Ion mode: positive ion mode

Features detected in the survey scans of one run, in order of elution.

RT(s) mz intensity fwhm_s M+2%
482 187.970 8.8e0 5 -
482 102.013 8.1e0 4 -
483 100.509 2.1e1 17 -
483 137.966 5.1e0 3 -
483 100.008 7.1e0 7 -
483 155.982 5.6e0 4 -
483 146.983 4.1e0 8 -
483 139.018 3.0e0 5 -
484 245.879 5.1e0 4 -
484 311.109 3.0e0 5 -
484 117.937 9.9e0 5 -
485 140.956 9.1e0 12 -
485 199.983 8.1e0 3 -
485 156.967 1.4e1 7 -
485 149.952 8.8e0 3 -
486 241.885 1.5e1 6 -
486 154.991 1.5e1 6 -
486 321.898 4.1e0 5 -
486 109.515 4.1e0 4 -
486 241.892 1.8e1 3 -
486 112.516 1.0e1 11 -
486 549.281 5.2e0 4 -
487 143.961 2.0e1 11 -
487 169.980 1.8e1 6 -
487 111.521 1.4e1 7 -
487 113.017 1.0e1 3 -
487 204.961 3.0e0 4 -
488 130.004 7.5e0 4 -
488 391.279 4.6e0 6 -
488 182.991 1.3e1 6 -
488 557.182 6.1e0 3 -
490 114.073 4.1e0 3 -
491 171.995 2.0e1 4 -
491 137.990 8.1e0 2 -
491 143.043 5.1e0 9 -
492 114.971 1.5e1 6 -
492 101.009 6.1e0 5 -
492 242.894 5.1e0 5 -
492 145.926 9.5e0 6 -
493 156.968 1.7e1 5 -
